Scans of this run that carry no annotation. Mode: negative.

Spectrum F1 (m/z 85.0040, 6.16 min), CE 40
57.993|0.053
85.004|1.000

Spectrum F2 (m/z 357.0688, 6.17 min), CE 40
60.992|0.289
88.988|1.000
90.923|0.261
121.854|0.270
153.163|0.218
197.220|0.232

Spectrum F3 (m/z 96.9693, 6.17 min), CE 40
78.959|1.000
96.969|0.166

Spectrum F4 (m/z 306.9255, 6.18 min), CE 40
90.971|0.322
144.946|1.000
216.930|0.117

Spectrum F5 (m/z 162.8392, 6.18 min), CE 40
72.993|0.041
118.993|0.379
162.839|1.000

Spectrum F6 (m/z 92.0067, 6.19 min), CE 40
62.997|0.044
65.014|1.000

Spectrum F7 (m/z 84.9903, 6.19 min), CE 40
57.993|1.000

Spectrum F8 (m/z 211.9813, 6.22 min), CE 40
52.013|0.081
67.949|0.074
72.992|1.000
88.988|0.168
138.988|0.154

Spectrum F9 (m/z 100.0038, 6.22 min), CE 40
72.993|1.000

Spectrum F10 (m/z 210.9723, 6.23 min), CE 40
68.001|0.147
72.009|0.168
72.993|0.287
88.988|0.249
115.133|0.162
122.896|0.156
138.987|1.000
147.045|0.308
164.072|0.754
164.085|0.162

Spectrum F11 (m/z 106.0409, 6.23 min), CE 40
52.051|0.112
106.041|1.000

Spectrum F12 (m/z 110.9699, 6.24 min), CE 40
62.023|0.648
63.976|0.589
65.998|0.972
68.014|1.000
108.978|0.666

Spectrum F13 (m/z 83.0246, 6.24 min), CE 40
68.001|0.010
83.025|1.000

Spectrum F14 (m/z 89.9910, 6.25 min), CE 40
60.992|1.000
61.996|0.045
89.991|0.053

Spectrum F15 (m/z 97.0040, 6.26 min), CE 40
78.959|1.000

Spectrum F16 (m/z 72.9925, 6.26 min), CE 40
72.993|1.000

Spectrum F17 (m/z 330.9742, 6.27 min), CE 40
79.957|0.473
80.965|0.260
102.947|0.101
123.009|1.000
124.017|0.390
138.033|0.512
139.040|0.390
218.997|0.515
240.979|0.182

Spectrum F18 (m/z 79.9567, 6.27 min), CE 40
68.061|0.009
70.488|0.011
71.402|0.012
79.957|1.000

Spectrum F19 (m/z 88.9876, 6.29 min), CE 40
60.992|1.000
88.988|0.646

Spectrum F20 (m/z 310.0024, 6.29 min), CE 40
61.983|0.185
103.920|0.195
107.126|0.192
127.944|0.473
179.020|0.217
220.006|1.000
238.017|0.230
282.007|0.226

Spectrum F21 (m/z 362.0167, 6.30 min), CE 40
93.925|0.533
127.967|1.000
164.072|0.958
173.971|0.719
212.167|0.478
253.833|0.473
271.718|0.476
294.028|0.939

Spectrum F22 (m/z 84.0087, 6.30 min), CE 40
68.001|0.565
84.009|1.000

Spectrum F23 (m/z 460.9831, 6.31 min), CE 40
79.957|0.270
80.965|0.242
124.017|1.000
139.040|0.792
218.997|0.475
281.315|0.259
290.167|0.221
303.870|0.237

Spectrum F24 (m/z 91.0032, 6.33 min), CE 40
60.993|0.377
61.996|0.319
62.997|0.907
65.014|1.000

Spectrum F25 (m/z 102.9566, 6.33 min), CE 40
59.013|1.000

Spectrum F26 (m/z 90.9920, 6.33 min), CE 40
60.993|0.734
61.996|0.540
62.997|1.000
65.014|0.933
72.993|0.669
90.992|0.900

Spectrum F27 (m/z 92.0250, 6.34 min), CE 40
65.014|1.000
92.025|0.119

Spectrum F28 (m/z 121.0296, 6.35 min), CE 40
61.523|0.041
72.140|0.045
80.458|0.037
88.785|0.041
98.356|0.047
103.531|0.040
121.030|1.000

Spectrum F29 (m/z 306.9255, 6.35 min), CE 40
90.971|0.313
144.946|1.000
216.931|0.140

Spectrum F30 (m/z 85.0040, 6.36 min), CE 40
57.993|0.057
85.004|1.000

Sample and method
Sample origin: Canis lupus familiaris
Mass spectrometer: Thermo Q Exactive Orbitrap
Preparation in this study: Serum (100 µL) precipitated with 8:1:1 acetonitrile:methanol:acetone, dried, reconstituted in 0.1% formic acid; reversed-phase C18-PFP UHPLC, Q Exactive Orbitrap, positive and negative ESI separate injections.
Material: serum
Sample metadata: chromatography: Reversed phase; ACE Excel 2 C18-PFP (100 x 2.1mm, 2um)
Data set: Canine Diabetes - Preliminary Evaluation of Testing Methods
